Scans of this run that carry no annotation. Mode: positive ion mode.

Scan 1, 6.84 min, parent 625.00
Mz 84.9602 Int 100
Mz 91.0550 Int 12
Mz 96.9622 Int 10
Mz 97.9700 Int 23
Mz 98.9619 Int 17
Mz 100.0766 Int 15
Mz 201.0462 Int 73
Mz 207.0329 Int 27
Mz 229.1401 Int 9
Mz 274.2751 Int 11
Mz 279.0936 Int 72
Mz 280.0992 Int 13
Mz 301.0766 Int 25
Mz 305.1720 Int 9
Mz 333.2047 Int 19
Mz 335.2201 Int 41
Mz 336.2248 Int 9
Mz 511.1584 Int 22

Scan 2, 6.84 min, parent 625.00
Mz 84.9601 Int 100
Mz 91.0546 Int 13
Mz 97.9688 Int 19
Mz 98.9616 Int 17
Mz 100.0754 Int 14
Mz 124.0871 Int 10
Mz 201.0471 Int 76
Mz 207.0331 Int 17
Mz 263.1641 Int 9
Mz 274.2753 Int 21
Mz 279.0943 Int 90
Mz 280.0970 Int 15
Mz 301.0756 Int 33
Mz 305.1736 Int 9
Mz 333.2033 Int 17
Mz 335.2203 Int 42
Mz 349.1994 Int 11
Mz 511.1576 Int 21

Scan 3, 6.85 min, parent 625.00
Mz 84.9601 Int 100
Mz 91.0545 Int 10
Mz 96.9615 Int 10
Mz 97.9694 Int 23
Mz 98.9624 Int 17
Mz 100.0770 Int 16
Mz 124.0866 Int 10
Mz 201.0465 Int 81
Mz 229.1420 Int 10
Mz 274.2744 Int 45
Mz 279.0938 Int 86
Mz 280.0985 Int 16
Mz 301.0771 Int 34
Mz 305.1725 Int 10
Mz 333.2039 Int 18
Mz 335.2209 Int 39
Mz 349.1982 Int 10
Mz 511.1602 Int 16

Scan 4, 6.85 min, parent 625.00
Mz 84.9601 Int 76
Mz 91.0554 Int 8
Mz 96.9615 Int 7
Mz 97.9692 Int 14
Mz 98.9612 Int 11
Mz 100.0762 Int 12
Mz 201.0471 Int 67
Mz 229.1422 Int 9
Mz 256.2646 Int 13
Mz 274.2745 Int 100
Mz 275.2774 Int 17
Mz 279.0942 Int 69
Mz 280.0974 Int 12
Mz 301.0749 Int 24
Mz 333.2057 Int 12
Mz 335.2199 Int 28
Mz 349.1992 Int 8
Mz 511.1580 Int 12

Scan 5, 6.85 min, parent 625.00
Mz 84.9601 Int 33
Mz 97.9693 Int 7
Mz 98.9624 Int 5
Mz 100.0763 Int 5
Mz 201.0464 Int 22
Mz 256.2643 Int 11
Mz 274.2746 Int 100
Mz 275.2778 Int 17
Mz 279.0938 Int 26
Mz 280.0984 Int 4
Mz 301.0754 Int 9
Mz 333.2036 Int 5
Mz 335.2190 Int 11

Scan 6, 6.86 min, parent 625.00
Mz 84.9599 Int 16
Mz 88.0758 Int 5
Mz 106.0870 Int 5
Mz 201.0467 Int 12
Mz 256.2640 Int 11
Mz 274.2744 Int 100
Mz 275.2777 Int 19
Mz 279.0936 Int 13
Mz 301.0751 Int 4
Mz 335.2202 Int 6

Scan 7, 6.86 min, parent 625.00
Mz 84.9602 Int 11
Mz 88.0758 Int 5
Mz 106.0865 Int 5
Mz 201.0465 Int 8
Mz 256.2636 Int 12
Mz 274.2745 Int 100
Mz 275.2778 Int 18
Mz 279.0937 Int 8
Mz 335.2200 Int 4

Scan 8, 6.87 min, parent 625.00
Mz 84.9602 Int 8
Mz 88.0763 Int 5
Mz 106.0871 Int 4
Mz 201.0472 Int 6
Mz 256.2642 Int 11
Mz 274.2748 Int 100
Mz 275.2783 Int 18
Mz 279.0944 Int 7

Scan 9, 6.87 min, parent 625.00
Mz 84.9599 Int 8
Mz 88.0763 Int 5
Mz 106.0866 Int 4
Mz 201.0466 Int 5
Mz 256.2643 Int 12
Mz 274.2749 Int 100
Mz 275.2779 Int 17
Mz 279.0942 Int 6

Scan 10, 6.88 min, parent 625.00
Mz 84.9604 Int 11
Mz 88.0757 Int 4
Mz 106.0868 Int 4
Mz 201.0469 Int 6
Mz 256.2640 Int 11
Mz 274.2746 Int 100
Mz 275.2778 Int 17
Mz 279.0943 Int 5

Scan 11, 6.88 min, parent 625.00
Mz 84.9600 Int 14
Mz 88.0764 Int 5
Mz 149.0235 Int 5
Mz 201.0466 Int 8
Mz 230.2482 Int 5
Mz 256.2635 Int 12
Mz 274.2747 Int 100
Mz 275.2784 Int 17
Mz 279.0939 Int 8
Mz 335.2199 Int 4
Mz 453.1169 Int 6

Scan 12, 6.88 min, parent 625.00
Mz 84.9599 Int 19
Mz 97.9692 Int 4
Mz 149.0238 Int 8
Mz 201.0470 Int 12
Mz 207.0667 Int 6
Mz 230.2483 Int 14
Mz 256.2637 Int 11
Mz 274.2746 Int 100
Mz 275.2783 Int 16
Mz 279.0943 Int 12
Mz 301.0746 Int 4
Mz 335.2204 Int 8
Mz 355.0820 Int 4
Mz 453.1149 Int 10

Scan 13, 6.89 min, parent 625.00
Mz 84.9599 Int 33
Mz 97.9688 Int 6
Mz 149.0233 Int 12
Mz 201.0469 Int 21
Mz 207.0656 Int 10
Mz 230.2485 Int 39
Mz 231.2515 Int 6
Mz 256.2639 Int 12
Mz 274.2743 Int 100
Mz 275.2775 Int 16
Mz 279.0933 Int 24
Mz 297.0396 Int 6
Mz 301.0760 Int 8
Mz 333.2054 Int 8
Mz 335.2190 Int 12
Mz 355.0819 Int 6
Mz 453.1144 Int 16
Mz 533.4044 Int 10

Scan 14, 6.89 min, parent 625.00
Mz 84.9600 Int 58
Mz 97.9685 Int 13
Mz 100.0765 Int 9
Mz 149.0231 Int 18
Mz 201.0469 Int 38
Mz 207.0665 Int 13
Mz 212.2366 Int 11
Mz 230.2482 Int 76
Mz 231.2509 Int 11
Mz 256.2640 Int 11
Mz 274.2744 Int 100
Mz 275.2785 Int 19
Mz 279.0937 Int 41
Mz 301.0755 Int 12
Mz 333.2059 Int 13
Mz 335.2203 Int 20
Mz 453.1157 Int 25
Mz 533.4029 Int 21

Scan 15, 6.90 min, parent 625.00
Mz 84.9598 Int 79
Mz 97.9691 Int 18
Mz 98.9618 Int 13
Mz 100.0769 Int 13
Mz 149.0243 Int 24
Mz 201.0467 Int 51
Mz 207.0649 Int 13
Mz 212.2384 Int 16
Mz 230.2485 Int 100
Mz 231.2525 Int 16
Mz 274.2748 Int 98
Mz 275.2784 Int 17
Mz 279.0932 Int 63
Mz 301.0760 Int 19
Mz 333.2044 Int 18
Mz 335.2201 Int 30
Mz 453.1164 Int 28
Mz 533.4036 Int 29

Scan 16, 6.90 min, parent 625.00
Mz 84.9600 Int 97
Mz 97.9690 Int 19
Mz 98.9632 Int 19
Mz 100.0758 Int 15
Mz 149.0240 Int 23
Mz 201.0464 Int 61
Mz 207.0661 Int 15
Mz 212.2375 Int 14
Mz 230.2485 Int 100
Mz 231.2507 Int 13
Mz 274.2741 Int 73
Mz 279.0938 Int 67
Mz 301.0751 Int 22
Mz 333.2048 Int 18
Mz 335.2203 Int 31
Mz 429.2455 Int 14
Mz 453.1142 Int 24
Mz 533.4052 Int 35

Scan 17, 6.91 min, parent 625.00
Mz 84.9600 Int 100
Mz 97.9688 Int 24
Mz 98.9616 Int 16
Mz 100.0759 Int 13
Mz 149.0241 Int 15
Mz 201.0464 Int 55
Mz 207.0647 Int 11
Mz 230.2483 Int 70
Mz 274.2748 Int 53
Mz 279.0938 Int 65
Mz 280.0975 Int 11
Mz 301.0760 Int 22
Mz 333.2048 Int 18
Mz 335.2190 Int 31
Mz 349.1976 Int 11
Mz 429.2462 Int 15
Mz 453.1156 Int 16
Mz 533.4057 Int 25

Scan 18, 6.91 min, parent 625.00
Mz 84.9601 Int 100
Mz 91.0547 Int 10
Mz 97.9694 Int 23
Mz 98.9624 Int 19
Mz 100.0754 Int 15
Mz 149.0231 Int 11
Mz 201.0465 Int 55
Mz 207.0662 Int 11
Mz 230.2490 Int 40
Mz 274.2740 Int 43
Mz 279.0943 Int 58
Mz 301.0759 Int 15
Mz 333.2034 Int 18
Mz 335.2194 Int 30
Mz 349.1982 Int 10
Mz 429.2462 Int 14
Mz 453.1160 Int 14
Mz 533.4018 Int 16

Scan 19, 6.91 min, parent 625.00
Mz 84.9598 Int 100
Mz 96.9613 Int 12
Mz 97.9694 Int 19
Mz 98.9616 Int 19
Mz 100.0760 Int 16
Mz 149.0240 Int 15
Mz 201.0468 Int 61
Mz 229.1411 Int 12
Mz 230.2483 Int 21
Mz 274.2740 Int 44
Mz 279.0936 Int 70
Mz 301.0753 Int 21
Mz 333.2048 Int 20
Mz 335.2191 Int 42
Mz 349.1980 Int 14
Mz 453.1150 Int 13
Mz 491.2662 Int 11
Mz 543.2780 Int 17

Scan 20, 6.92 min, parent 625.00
Mz 84.9597 Int 100
Mz 91.0551 Int 12
Mz 97.9687 Int 20
Mz 98.9612 Int 15
Mz 100.0760 Int 14
Mz 149.0239 Int 13
Mz 201.0473 Int 61
Mz 229.1421 Int 11
Mz 230.2472 Int 12
Mz 274.2738 Int 37
Mz 279.0942 Int 64
Mz 301.0756 Int 21
Mz 305.1728 Int 13
Mz 333.2023 Int 16
Mz 335.2195 Int 30
Mz 349.1981 Int 12
Mz 453.1148 Int 14
Mz 543.2776 Int 30

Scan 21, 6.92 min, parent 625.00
Mz 84.9599 Int 100
Mz 91.0555 Int 11
Mz 97.9689 Int 21
Mz 98.9616 Int 14
Mz 100.0769 Int 16
Mz 149.0245 Int 15
Mz 201.0468 Int 49
Mz 207.0652 Int 10
Mz 240.2322 Int 15
Mz 274.2751 Int 31
Mz 279.0940 Int 56
Mz 301.0763 Int 16
Mz 333.2046 Int 17
Mz 335.2192 Int 30
Mz 349.1992 Int 9
Mz 453.1162 Int 15
Mz 543.2791 Int 44
Mz 544.2800 Int 9

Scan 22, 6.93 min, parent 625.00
Mz 84.9598 Int 100
Mz 97.9693 Int 26
Mz 98.9620 Int 18
Mz 100.0769 Int 17
Mz 124.0863 Int 11
Mz 149.0234 Int 23
Mz 201.0468 Int 63
Mz 207.0650 Int 11
Mz 240.2320 Int 25
Mz 274.2755 Int 29
Mz 279.0936 Int 69
Mz 280.0971 Int 12
Mz 301.0754 Int 22
Mz 333.2024 Int 16
Mz 335.2192 Int 33
Mz 453.1145 Int 19
Mz 543.2759 Int 61
Mz 544.2820 Int 11

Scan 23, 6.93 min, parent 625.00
Mz 84.9599 Int 100
Mz 91.0552 Int 12
Mz 97.9696 Int 24
Mz 98.9612 Int 13
Mz 100.0762 Int 17
Mz 149.0246 Int 20
Mz 201.0465 Int 58
Mz 207.0653 Int 13
Mz 240.2328 Int 34
Mz 274.2748 Int 28
Mz 279.0941 Int 68
Mz 280.0984 Int 13
Mz 301.0757 Int 18
Mz 305.1707 Int 12
Mz 333.2033 Int 17
Mz 335.2188 Int 34
Mz 453.1179 Int 20
Mz 543.2778 Int 61

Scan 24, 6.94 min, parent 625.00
Mz 84.9601 Int 100
Mz 91.0546 Int 13
Mz 97.9698 Int 22
Mz 98.9626 Int 17
Mz 100.0756 Int 13
Mz 149.0233 Int 17
Mz 201.0473 Int 54
Mz 207.0683 Int 12
Mz 240.2333 Int 33
Mz 242.2473 Int 14
Mz 274.2740 Int 24
Mz 279.0941 Int 67
Mz 290.2696 Int 14
Mz 301.0760 Int 19
Mz 333.2029 Int 20
Mz 335.2191 Int 31
Mz 453.1166 Int 19
Mz 543.2775 Int 45

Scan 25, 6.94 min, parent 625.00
Mz 84.9600 Int 100
Mz 97.9691 Int 21
Mz 98.9611 Int 16
Mz 100.0778 Int 12
Mz 149.0244 Int 12
Mz 201.0470 Int 66
Mz 240.2333 Int 34
Mz 242.2475 Int 31
Mz 274.2749 Int 23
Mz 279.0945 Int 71
Mz 280.0964 Int 12
Mz 290.2701 Int 29
Mz 301.0756 Int 26
Mz 333.2039 Int 15
Mz 335.2184 Int 30
Mz 349.1993 Int 12
Mz 453.1141 Int 13
Mz 543.2783 Int 34

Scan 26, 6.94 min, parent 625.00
Mz 84.9601 Int 100
Mz 97.9693 Int 22
Mz 98.9607 Int 16
Mz 100.0762 Int 20
Mz 124.0883 Int 13
Mz 201.0466 Int 67
Mz 229.1421 Int 13
Mz 240.2330 Int 21
Mz 242.2478 Int 44
Mz 274.2747 Int 19
Mz 279.0938 Int 69
Mz 280.0981 Int 14
Mz 290.2691 Int 43
Mz 301.0758 Int 24
Mz 333.2065 Int 19
Mz 335.2184 Int 32
Mz 413.2156 Int 13
Mz 543.2770 Int 15

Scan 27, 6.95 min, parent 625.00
Mz 84.9598 Int 100
Mz 91.0540 Int 11
Mz 97.9688 Int 24
Mz 98.9622 Int 19
Mz 100.0766 Int 17
Mz 201.0465 Int 69
Mz 229.1430 Int 13
Mz 240.2334 Int 15
Mz 242.2482 Int 54
Mz 243.2531 Int 10
Mz 274.2750 Int 21
Mz 279.0944 Int 71
Mz 290.2698 Int 57
Mz 301.0769 Int 22
Mz 333.2036 Int 18
Mz 335.2190 Int 30
Mz 349.1985 Int 13
Mz 413.2142 Int 13

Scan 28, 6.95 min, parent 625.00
Mz 84.9601 Int 100
Mz 91.0549 Int 10
Mz 97.9697 Int 20
Mz 98.9635 Int 20
Mz 100.0756 Int 15
Mz 124.0863 Int 11
Mz 149.0252 Int 11
Mz 201.0467 Int 54
Mz 229.1431 Int 12
Mz 242.2482 Int 46
Mz 274.2734 Int 16
Mz 279.0942 Int 63
Mz 280.0970 Int 13
Mz 290.2697 Int 51
Mz 301.0742 Int 23
Mz 333.2037 Int 18
Mz 335.2188 Int 34
Mz 413.2153 Int 15

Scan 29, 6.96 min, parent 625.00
Mz 84.9598 Int 100
Mz 96.9617 Int 11
Mz 97.9685 Int 25
Mz 98.9623 Int 19
Mz 100.0754 Int 18
Mz 149.0238 Int 11
Mz 201.0465 Int 57
Mz 229.1417 Int 11
Mz 242.2482 Int 39
Mz 274.2739 Int 18
Mz 279.0944 Int 67
Mz 290.2690 Int 37
Mz 301.0764 Int 20
Mz 333.2042 Int 19
Mz 335.2197 Int 34
Mz 349.1981 Int 12
Mz 365.1740 Int 13
Mz 453.1175 Int 11

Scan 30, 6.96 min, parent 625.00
Mz 84.0816 Int 18
Mz 84.9600 Int 100
Mz 97.9692 Int 19
Mz 98.9628 Int 19
Mz 100.0763 Int 16
Mz 124.0884 Int 10
Mz 201.0469 Int 53
Mz 242.2489 Int 25
Mz 265.1072 Int 13
Mz 274.2768 Int 16
Mz 279.0942 Int 57
Mz 290.2703 Int 20
Mz 301.0775 Int 20
Mz 333.2047 Int 18
Mz 335.2201 Int 29
Mz 349.1971 Int 11
Mz 351.2143 Int 10
Mz 365.1696 Int 11

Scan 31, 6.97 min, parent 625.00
Mz 84.0811 Int 35
Mz 84.9598 Int 100
Mz 97.9695 Int 19
Mz 98.9623 Int 17
Mz 100.0757 Int 17
Mz 130.0875 Int 11
Mz 201.0467 Int 61
Mz 242.2491 Int 14
Mz 265.1046 Int 15
Mz 274.2753 Int 14
Mz 279.0938 Int 61
Mz 280.0970 Int 11
Mz 290.2693 Int 16
Mz 301.0760 Int 20
Mz 333.2038 Int 19
Mz 335.2201 Int 33
Mz 349.1980 Int 11
Mz 365.1718 Int 20

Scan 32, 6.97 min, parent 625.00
Mz 84.0812 Int 65
Mz 84.9598 Int 100
Mz 97.9687 Int 18
Mz 98.9628 Int 20
Mz 100.0758 Int 16
Mz 130.0863 Int 16
Mz 201.0468 Int 65
Mz 229.1438 Int 11
Mz 265.1075 Int 17
Mz 266.2482 Int 17
Mz 274.2755 Int 16
Mz 279.0943 Int 59
Mz 301.0760 Int 19
Mz 329.2803 Int 13
Mz 333.2056 Int 21
Mz 335.2191 Int 32
Mz 349.1988 Int 12
Mz 365.1703 Int 21

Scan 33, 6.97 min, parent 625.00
Mz 84.0810 Int 83
Mz 84.9599 Int 100
Mz 91.0546 Int 11
Mz 97.9690 Int 19
Mz 98.9610 Int 14
Mz 100.0764 Int 16
Mz 130.0862 Int 18
Mz 201.0465 Int 60
Mz 265.1078 Int 13
Mz 266.2482 Int 20
Mz 274.2745 Int 12
Mz 279.0941 Int 57
Mz 301.0759 Int 19
Mz 329.2811 Int 17
Mz 333.2044 Int 22
Mz 335.2198 Int 33
Mz 365.1714 Int 15
Mz 587.3055 Int 16

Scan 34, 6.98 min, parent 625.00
Mz 84.0812 Int 86
Mz 84.9602 Int 100
Mz 97.9684 Int 20
Mz 98.9622 Int 17
Mz 100.0766 Int 18
Mz 124.0870 Int 12
Mz 130.0875 Int 20
Mz 201.0468 Int 54
Mz 265.1047 Int 13
Mz 266.2481 Int 20
Mz 274.2748 Int 14
Mz 279.0936 Int 57
Mz 301.0772 Int 21
Mz 329.2807 Int 17
Mz 333.2038 Int 21
Mz 335.2194 Int 33
Mz 365.1721 Int 12
Mz 587.3042 Int 32

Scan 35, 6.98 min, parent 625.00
Mz 84.0807 Int 63
Mz 84.9597 Int 100
Mz 97.9698 Int 21
Mz 98.9626 Int 19
Mz 100.0757 Int 14
Mz 116.0706 Int 17
Mz 201.0468 Int 63
Mz 229.1411 Int 13
Mz 266.2491 Int 18
Mz 274.2757 Int 15
Mz 279.0934 Int 69
Mz 288.2553 Int 15
Mz 301.0759 Int 21
Mz 329.2787 Int 15
Mz 333.2046 Int 23
Mz 335.2197 Int 31
Mz 587.3044 Int 60
Mz 588.3077 Int 16

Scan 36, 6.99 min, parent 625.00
Mz 84.0817 Int 48
Mz 84.9599 Int 100
Mz 96.9621 Int 13
Mz 97.9695 Int 22
Mz 98.9625 Int 16
Mz 100.0762 Int 16
Mz 116.0710 Int 23
Mz 201.0467 Int 60
Mz 229.1414 Int 14
Mz 274.2758 Int 13
Mz 279.0943 Int 73
Mz 288.2543 Int 29
Mz 301.0761 Int 25
Mz 333.2044 Int 23
Mz 335.2186 Int 31
Mz 349.1985 Int 12
Mz 587.3036 Int 79
Mz 588.3065 Int 18

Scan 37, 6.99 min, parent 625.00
Mz 84.0809 Int 29
Mz 84.9598 Int 100
Mz 91.0548 Int 12
Mz 96.9612 Int 11
Mz 97.9697 Int 20
Mz 98.9622 Int 17
Mz 100.0757 Int 16
Mz 116.0710 Int 32
Mz 124.0872 Int 12
Mz 201.0468 Int 60
Mz 274.2744 Int 15
Mz 279.0933 Int 66
Mz 288.2547 Int 37
Mz 301.0760 Int 24
Mz 333.2045 Int 21
Mz 335.2192 Int 36
Mz 587.3041 Int 83
Mz 588.3090 Int 18

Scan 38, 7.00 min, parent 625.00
Mz 84.0813 Int 15
Mz 84.9599 Int 100
Mz 97.9694 Int 22
Mz 98.9612 Int 18
Mz 100.0750 Int 14
Mz 116.0706 Int 35
Mz 201.0465 Int 60
Mz 229.1423 Int 13
Mz 254.2484 Int 14
Mz 274.2752 Int 16
Mz 279.0946 Int 66
Mz 280.0992 Int 14
Mz 288.2532 Int 39
Mz 301.0757 Int 23
Mz 333.2036 Int 20
Mz 335.2197 Int 35
Mz 587.3046 Int 65
Mz 588.3092 Int 21

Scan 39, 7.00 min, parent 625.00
Mz 84.9603 Int 100
Mz 97.9691 Int 21
Mz 98.9621 Int 16
Mz 100.0762 Int 26
Mz 116.0706 Int 37
Mz 198.2231 Int 20
Mz 201.0466 Int 63
Mz 229.1417 Int 14
Mz 254.2478 Int 29
Mz 274.2746 Int 13
Mz 279.0936 Int 69
Mz 280.0991 Int 12
Mz 288.2534 Int 45
Mz 301.0763 Int 26
Mz 333.2039 Int 24
Mz 335.2202 Int 32
Mz 473.2753 Int 14
Mz 587.3046 Int 50

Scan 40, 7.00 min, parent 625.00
Mz 84.9601 Int 100
Mz 97.9688 Int 20
Mz 98.9624 Int 16
Mz 100.0767 Int 28
Mz 116.0708 Int 37
Mz 198.2220 Int 18
Mz 201.0470 Int 58
Mz 254.2487 Int 50
Mz 258.2434 Int 14
Mz 274.2753 Int 11
Mz 279.0941 Int 65
Mz 280.0967 Int 12
Mz 288.2539 Int 40
Mz 301.0749 Int 19
Mz 333.2040 Int 22
Mz 335.2202 Int 36
Mz 473.2732 Int 16
Mz 587.3036 Int 27

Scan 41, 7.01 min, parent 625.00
Mz 84.9599 Int 100
Mz 91.0549 Int 13
Mz 97.9687 Int 21
Mz 98.9608 Int 15
Mz 100.0759 Int 24
Mz 116.0712 Int 35
Mz 198.2216 Int 16
Mz 201.0473 Int 51
Mz 254.2488 Int 56
Mz 272.2592 Int 12
Mz 279.0940 Int 65
Mz 285.1266 Int 12
Mz 288.2545 Int 35
Mz 301.0769 Int 22
Mz 333.2042 Int 17
Mz 335.2190 Int 35
Mz 349.1982 Int 13
Mz 587.3057 Int 15

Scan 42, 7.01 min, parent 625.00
Mz 84.9598 Int 100
Mz 97.9690 Int 20
Mz 98.9634 Int 14
Mz 100.0762 Int 25
Mz 116.0712 Int 33
Mz 198.2222 Int 13
Mz 201.0473 Int 63
Mz 229.1408 Int 12
Mz 254.2485 Int 54
Mz 272.2588 Int 11
Mz 274.2752 Int 11
Mz 279.0938 Int 69
Mz 288.2549 Int 33
Mz 301.0760 Int 20
Mz 333.2034 Int 18
Mz 335.2192 Int 32
Mz 349.1985 Int 11
Mz 473.2747 Int 10

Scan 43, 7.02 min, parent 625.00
Mz 84.9600 Int 100
Mz 91.0545 Int 12
Mz 96.9616 Int 11
Mz 97.9692 Int 25
Mz 98.9620 Int 18
Mz 100.0764 Int 25
Mz 116.0707 Int 32
Mz 201.0471 Int 57
Mz 254.2485 Int 47
Mz 263.1621 Int 11
Mz 272.2605 Int 12
Mz 274.2747 Int 10
Mz 279.0944 Int 56
Mz 288.2536 Int 32
Mz 301.0753 Int 19
Mz 333.2032 Int 20
Mz 335.2191 Int 38
Mz 349.2000 Int 12

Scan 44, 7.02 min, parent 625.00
Mz 84.9601 Int 100
Mz 91.0542 Int 10
Mz 97.9691 Int 17
Mz 98.9613 Int 16
Mz 100.0759 Int 21
Mz 116.0711 Int 30
Mz 201.0469 Int 58
Mz 229.1421 Int 11
Mz 254.2486 Int 29
Mz 270.2439 Int 10
Mz 274.2740 Int 10
Mz 279.0946 Int 64
Mz 288.2546 Int 26
Mz 301.0755 Int 21
Mz 313.0896 Int 11
Mz 333.2035 Int 17
Mz 335.2206 Int 32
Mz 349.1978 Int 10

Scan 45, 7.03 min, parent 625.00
Mz 84.9598 Int 100
Mz 91.0546 Int 12
Mz 97.9691 Int 18
Mz 98.9611 Int 16
Mz 100.0758 Int 20
Mz 116.0713 Int 48
Mz 201.0466 Int 59
Mz 229.1431 Int 13
Mz 254.2486 Int 20
Mz 270.2429 Int 32
Mz 279.0934 Int 61
Mz 280.0967 Int 11
Mz 288.2545 Int 26
Mz 301.0756 Int 21
Mz 313.0906 Int 19
Mz 330.2644 Int 13
Mz 333.2024 Int 19
Mz 335.2197 Int 34

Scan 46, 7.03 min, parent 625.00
Mz 84.9601 Int 100
Mz 91.0540 Int 12
Mz 97.9686 Int 17
Mz 98.9616 Int 15
Mz 100.0755 Int 20
Mz 116.0709 Int 62
Mz 124.0875 Int 11
Mz 201.0468 Int 58
Mz 254.2466 Int 11
Mz 270.2439 Int 57
Mz 279.0934 Int 68
Mz 288.2538 Int 20
Mz 301.0771 Int 23
Mz 313.0911 Int 22
Mz 330.2653 Int 25
Mz 333.2044 Int 16
Mz 335.2197 Int 32
Mz 349.1983 Int 12

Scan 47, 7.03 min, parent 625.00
Mz 84.9601 Int 100
Mz 91.0542 Int 10
Mz 97.9691 Int 21
Mz 98.9624 Int 17
Mz 100.0763 Int 17
Mz 116.0711 Int 74
Mz 201.0468 Int 61
Mz 270.2435 Int 83
Mz 271.2480 Int 9
Mz 279.0935 Int 64
Mz 280.0976 Int 12
Mz 288.2549 Int 25
Mz 301.0760 Int 23
Mz 313.0899 Int 18
Mz 330.2644 Int 39
Mz 333.2034 Int 20
Mz 335.2204 Int 34
Mz 337.2347 Int 9

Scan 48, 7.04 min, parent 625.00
Mz 84.9599 Int 100
Mz 91.0552 Int 15
Mz 97.9690 Int 18
Mz 98.9610 Int 15
Mz 100.0758 Int 19
Mz 116.0704 Int 75
Mz 124.0881 Int 12
Mz 201.0461 Int 55
Mz 229.1423 Int 12
Mz 270.2432 Int 98
Mz 271.2448 Int 14
Mz 279.0944 Int 63
Mz 288.2558 Int 24
Mz 301.0751 Int 20
Mz 313.0891 Int 16
Mz 330.2643 Int 47
Mz 333.2041 Int 19
Mz 335.2197 Int 36

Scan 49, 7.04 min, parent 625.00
Mz 84.9599 Int 100
Mz 91.0549 Int 11
Mz 97.9689 Int 20
Mz 98.9628 Int 18
Mz 100.0761 Int 19
Mz 116.0709 Int 73
Mz 201.0471 Int 58
Mz 229.1411 Int 12
Mz 263.1630 Int 12
Mz 270.2436 Int 93
Mz 271.2461 Int 12
Mz 279.0940 Int 66
Mz 288.2537 Int 16
Mz 301.0755 Int 23
Mz 313.0907 Int 11
Mz 330.2645 Int 47
Mz 333.2055 Int 18
Mz 335.2209 Int 33

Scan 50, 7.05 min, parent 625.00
Mz 84.9599 Int 100
Mz 91.0542 Int 13
Mz 97.9691 Int 18
Mz 98.9626 Int 16
Mz 100.0758 Int 18
Mz 116.0709 Int 62
Mz 201.0465 Int 56
Mz 229.1423 Int 10
Mz 263.1628 Int 10
Mz 270.2429 Int 75
Mz 277.1778 Int 11
Mz 279.0934 Int 59
Mz 288.2526 Int 14
Mz 301.0750 Int 16
Mz 330.2637 Int 33
Mz 333.2039 Int 20
Mz 335.2188 Int 33
Mz 349.1981 Int 11

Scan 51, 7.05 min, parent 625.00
Mz 84.9601 Int 100
Mz 91.0542 Int 11
Mz 97.9691 Int 18
Mz 98.9628 Int 21
Mz 100.0760 Int 17
Mz 116.0710 Int 46
Mz 201.0467 Int 59
Mz 239.0948 Int 10
Mz 240.2325 Int 16
Mz 263.1629 Int 13
Mz 270.2430 Int 48
Mz 279.0941 Int 65
Mz 288.2516 Int 12
Mz 301.0765 Int 21
Mz 330.2637 Int 22
Mz 333.2041 Int 18
Mz 335.2198 Int 32
Mz 349.1973 Int 11

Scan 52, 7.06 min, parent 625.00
Mz 84.9601 Int 100
Mz 91.0540 Int 12
Mz 97.9688 Int 18
Mz 98.9630 Int 20
Mz 100.0758 Int 18
Mz 116.0712 Int 35
Mz 124.0877 Int 11
Mz 201.0464 Int 71
Mz 240.2323 Int 55
Mz 263.1619 Int 11
Mz 270.2433 Int 28
Mz 279.0944 Int 72
Mz 280.0996 Int 18
Mz 288.2546 Int 15
Mz 301.0746 Int 25
Mz 330.2664 Int 14
Mz 333.2034 Int 21
Mz 335.2206 Int 32

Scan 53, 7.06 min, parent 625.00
Mz 84.9600 Int 80
Mz 97.9694 Int 16
Mz 98.9619 Int 14
Mz 100.0767 Int 12
Mz 116.0702 Int 18
Mz 201.0470 Int 54
Mz 239.0961 Int 12
Mz 240.2327 Int 100
Mz 241.2367 Int 15
Mz 263.1637 Int 10
Mz 270.2434 Int 15
Mz 279.0938 Int 57
Mz 280.0964 Int 9
Mz 288.2559 Int 11
Mz 301.0758 Int 18
Mz 333.2032 Int 17
Mz 335.2206 Int 29
Mz 445.2708 Int 13

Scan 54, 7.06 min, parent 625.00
Mz 84.9599 Int 43
Mz 97.9689 Int 7
Mz 98.9618 Int 7
Mz 100.0768 Int 7
Mz 116.0704 Int 8
Mz 124.0872 Int 5
Mz 201.0469 Int 28
Mz 239.0956 Int 5
Mz 240.2329 Int 100
Mz 241.2365 Int 15
Mz 279.0943 Int 28
Mz 280.0992 Int 5
Mz 288.2534 Int 5
Mz 301.0764 Int 8
Mz 333.2047 Int 10
Mz 335.2195 Int 13
Mz 423.2893 Int 5
Mz 445.2692 Int 13

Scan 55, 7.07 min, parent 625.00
Mz 84.9600 Int 34
Mz 97.9697 Int 6
Mz 98.9622 Int 7
Mz 100.0763 Int 5
Mz 201.0468 Int 21
Mz 206.0463 Int 6
Mz 239.0952 Int 4
Mz 240.2325 Int 100
Mz 241.2356 Int 14
Mz 279.0933 Int 22
Mz 288.2538 Int 4
Mz 301.0759 Int 8
Mz 333.2036 Int 7
Mz 335.2192 Int 10
Mz 423.2892 Int 6
Mz 445.2692 Int 14

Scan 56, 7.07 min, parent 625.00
Mz 84.9600 Int 28
Mz 97.9691 Int 6
Mz 98.9621 Int 5
Mz 100.0762 Int 5
Mz 201.0468 Int 18
Mz 206.0465 Int 5
Mz 239.0942 Int 4
Mz 240.2326 Int 100
Mz 241.2353 Int 15
Mz 279.0935 Int 20
Mz 301.0766 Int 7
Mz 333.2051 Int 6
Mz 335.2198 Int 9
Mz 423.2878 Int 5
Mz 445.2705 Int 11

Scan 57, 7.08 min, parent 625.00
Mz 84.9598 Int 31
Mz 97.9693 Int 5
Mz 98.9625 Int 6
Mz 100.0761 Int 6
Mz 149.0245 Int 4
Mz 201.0470 Int 19
Mz 240.2327 Int 100
Mz 241.2351 Int 15
Mz 279.0942 Int 22
Mz 301.0774 Int 7
Mz 333.2035 Int 7
Mz 335.2189 Int 9
Mz 423.2909 Int 6
Mz 445.2701 Int 10

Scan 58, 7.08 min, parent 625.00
Mz 84.9600 Int 40
Mz 97.9694 Int 7
Mz 98.9621 Int 6
Mz 100.0765 Int 7
Mz 124.0871 Int 5
Mz 149.0228 Int 5
Mz 201.0470 Int 22
Mz 240.2325 Int 100
Mz 241.2356 Int 14
Mz 279.0935 Int 23
Mz 280.0985 Int 5
Mz 301.0764 Int 9
Mz 307.2730 Int 4
Mz 309.1322 Int 10
Mz 333.2052 Int 8
Mz 335.2188 Int 11
Mz 365.2776 Int 7
Mz 445.2700 Int 9

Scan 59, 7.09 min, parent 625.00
Mz 84.9601 Int 51
Mz 91.0548 Int 6
Mz 96.9619 Int 5
Mz 97.9691 Int 9
Mz 98.9614 Int 6
Mz 100.0761 Int 8
Mz 149.0231 Int 5
Mz 201.0461 Int 26
Mz 239.0956 Int 6
Mz 240.2327 Int 100
Mz 241.2362 Int 14
Mz 279.0941 Int 29
Mz 301.0761 Int 10
Mz 309.1320 Int 25
Mz 333.2029 Int 11
Mz 335.2195 Int 15
Mz 365.2778 Int 7
Mz 445.2690 Int 7

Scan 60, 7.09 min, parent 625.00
Mz 84.9599 Int 77
Mz 91.0548 Int 10
Mz 97.9688 Int 16
Mz 98.9624 Int 12
Mz 100.0761 Int 14
Mz 124.0877 Int 9
Mz 201.0469 Int 53
Mz 229.1428 Int 10
Mz 239.0961 Int 9
Mz 240.2324 Int 100
Mz 241.2361 Int 15
Mz 279.0944 Int 51
Mz 301.0759 Int 17
Mz 309.1314 Int 86
Mz 310.1337 Int 9
Mz 333.2048 Int 20
Mz 335.2185 Int 24
Mz 349.1993 Int 9

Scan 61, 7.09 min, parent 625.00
Mz 84.9596 Int 57
Mz 91.0548 Int 7
Mz 97.9695 Int 11
Mz 98.9616 Int 10
Mz 100.0755 Int 8
Mz 124.0863 Int 7
Mz 201.0470 Int 33
Mz 229.1418 Int 7
Mz 240.2329 Int 44
Mz 279.0941 Int 33
Mz 280.1012 Int 7
Mz 301.0768 Int 10
Mz 309.1312 Int 100
Mz 310.1354 Int 14
Mz 333.2039 Int 15
Mz 335.2193 Int 20
Mz 349.1961 Int 7
Mz 427.2663 Int 6

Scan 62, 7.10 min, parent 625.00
Mz 84.9601 Int 41
Mz 91.0545 Int 5
Mz 97.9693 Int 9
Mz 98.9619 Int 7
Mz 100.0757 Int 7
Mz 113.0596 Int 6
Mz 124.0878 Int 5
Mz 201.0468 Int 24
Mz 240.2332 Int 17
Mz 279.0940 Int 26
Mz 280.0971 Int 4
Mz 301.0749 Int 7
Mz 309.1309 Int 100
Mz 310.1343 Int 15
Mz 333.2038 Int 10
Mz 335.2193 Int 12
Mz 349.1953 Int 4
Mz 427.2694 Int 4

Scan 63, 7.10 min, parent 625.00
Mz 84.9601 Int 29
Mz 91.0546 Int 4
Mz 97.9690 Int 5
Mz 98.9616 Int 5
Mz 113.0597 Int 5
Mz 201.0466 Int 15
Mz 240.2333 Int 7
Mz 279.0945 Int 18
Mz 301.0766 Int 5
Mz 309.1319 Int 100
Mz 310.1346 Int 13
Mz 333.2044 Int 7
Mz 335.2201 Int 10

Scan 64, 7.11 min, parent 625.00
Mz 84.9600 Int 24
Mz 97.9692 Int 6
Mz 98.9622 Int 5
Mz 100.0770 Int 5
Mz 113.0603 Int 5
Mz 201.0467 Int 14
Mz 279.0938 Int 16
Mz 301.0764 Int 5
Mz 309.1313 Int 100
Mz 310.1343 Int 13
Mz 333.2049 Int 7
Mz 335.2196 Int 8

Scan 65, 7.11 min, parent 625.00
Mz 84.9602 Int 25
Mz 97.9690 Int 5
Mz 98.9630 Int 5
Mz 113.0605 Int 5
Mz 201.0469 Int 16
Mz 279.0943 Int 17
Mz 301.0756 Int 6
Mz 309.1311 Int 100
Mz 310.1353 Int 14
Mz 333.2039 Int 7
Mz 335.2190 Int 7

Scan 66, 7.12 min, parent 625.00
Mz 84.9600 Int 27
Mz 97.9694 Int 6
Mz 98.9625 Int 5
Mz 100.0759 Int 5
Mz 113.0605 Int 6
Mz 201.0475 Int 17
Mz 279.0943 Int 16
Mz 301.0763 Int 7
Mz 309.1315 Int 100
Mz 310.1351 Int 12
Mz 333.2051 Int 8
Mz 335.2189 Int 9

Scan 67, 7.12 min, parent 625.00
Mz 84.9599 Int 36
Mz 91.0538 Int 5
Mz 97.9687 Int 9
Mz 98.9621 Int 7
Mz 100.0761 Int 7
Mz 113.0593 Int 4
Mz 201.0466 Int 23
Mz 229.1399 Int 4
Mz 279.0941 Int 26
Mz 280.0975 Int 5
Mz 301.0762 Int 8
Mz 309.1310 Int 100
Mz 310.1341 Int 13
Mz 333.2046 Int 9
Mz 335.2204 Int 12

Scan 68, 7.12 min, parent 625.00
Mz 84.9596 Int 51
Mz 91.0537 Int 5
Mz 97.9689 Int 11
Mz 98.9609 Int 7
Mz 100.0761 Int 9
Mz 113.0601 Int 5
Mz 124.0861 Int 5
Mz 201.0466 Int 31
Mz 229.1420 Int 7
Mz 279.0935 Int 36
Mz 280.0980 Int 5
Mz 301.0748 Int 11
Mz 309.1310 Int 100
Mz 310.1348 Int 13
Mz 333.2035 Int 14
Mz 335.2188 Int 19
Mz 349.1955 Int 5
Mz 353.1932 Int 5

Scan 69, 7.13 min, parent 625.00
Mz 84.9600 Int 89
Mz 91.0548 Int 12
Mz 97.9689 Int 19
Mz 98.9617 Int 15
Mz 100.0763 Int 14
Mz 124.0870 Int 10
Mz 201.0468 Int 62
Mz 229.1425 Int 11
Mz 263.1626 Int 9
Mz 279.0938 Int 67
Mz 280.0974 Int 12
Mz 301.0756 Int 19
Mz 309.1315 Int 100
Mz 310.1346 Int 13
Mz 333.2043 Int 25
Mz 335.2192 Int 33
Mz 337.2346 Int 10
Mz 351.2154 Int 9

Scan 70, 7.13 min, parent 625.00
Mz 84.9600 Int 100
Mz 91.0544 Int 11
Mz 96.9609 Int 9
Mz 97.9697 Int 20
Mz 98.9623 Int 21
Mz 100.0760 Int 20
Mz 124.0863 Int 11
Mz 201.0466 Int 56
Mz 229.1410 Int 12
Mz 263.1613 Int 11
Mz 279.0932 Int 62
Mz 280.0973 Int 12
Mz 301.0755 Int 19
Mz 309.1316 Int 60
Mz 333.2032 Int 33
Mz 335.2197 Int 33
Mz 337.2368 Int 13
Mz 349.1963 Int 9

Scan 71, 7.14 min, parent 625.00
Mz 84.9598 Int 100
Mz 91.0546 Int 14
Mz 97.9687 Int 25
Mz 98.9621 Int 20
Mz 100.0762 Int 21
Mz 201.0464 Int 62
Mz 229.1417 Int 12
Mz 256.2642 Int 12
Mz 263.1631 Int 10
Mz 279.0944 Int 80
Mz 280.0960 Int 14
Mz 301.0758 Int 31
Mz 309.1325 Int 28
Mz 333.2035 Int 33
Mz 335.2200 Int 38
Mz 337.2349 Int 11
Mz 349.1986 Int 10
Mz 351.2147 Int 12

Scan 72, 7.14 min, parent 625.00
Mz 84.9598 Int 100
Mz 91.0546 Int 10
Mz 97.9681 Int 17
Mz 98.9618 Int 19
Mz 100.0760 Int 16
Mz 124.0878 Int 11
Mz 201.0469 Int 61
Mz 229.1407 Int 10
Mz 256.2648 Int 11
Mz 263.1622 Int 10
Mz 279.0944 Int 67
Mz 280.0975 Int 10
Mz 301.0756 Int 20
Mz 309.1311 Int 13
Mz 333.2029 Int 31
Mz 335.2188 Int 36
Mz 337.2326 Int 10
Mz 351.2125 Int 9

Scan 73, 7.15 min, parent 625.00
Mz 84.9598 Int 100
Mz 91.0544 Int 9
Mz 97.9687 Int 19
Mz 98.9617 Int 18
Mz 100.0760 Int 16
Mz 124.0864 Int 11
Mz 201.0470 Int 59
Mz 229.1410 Int 11
Mz 256.2658 Int 14
Mz 277.1778 Int 8
Mz 279.0934 Int 57
Mz 280.0967 Int 9
Mz 301.0750 Int 20
Mz 333.2049 Int 36
Mz 335.2192 Int 38
Mz 337.2332 Int 10
Mz 349.2005 Int 9
Mz 351.2137 Int 9

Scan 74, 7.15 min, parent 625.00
Mz 84.9600 Int 100
Mz 91.0537 Int 12
Mz 96.9621 Int 9
Mz 97.9694 Int 25
Mz 98.9622 Int 21
Mz 100.0761 Int 17
Mz 124.0878 Int 11
Mz 201.0465 Int 56
Mz 229.1422 Int 10
Mz 256.2647 Int 11
Mz 263.1629 Int 11
Mz 279.0937 Int 60
Mz 280.0966 Int 10
Mz 288.2899 Int 12
Mz 301.0763 Int 20
Mz 333.2041 Int 31
Mz 335.2193 Int 34
Mz 349.1983 Int 8

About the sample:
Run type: blank
Method: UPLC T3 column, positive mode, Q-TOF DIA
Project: CoverCrop RootExudates LCMS/MS DIA
Tags: cover crops, root exudates
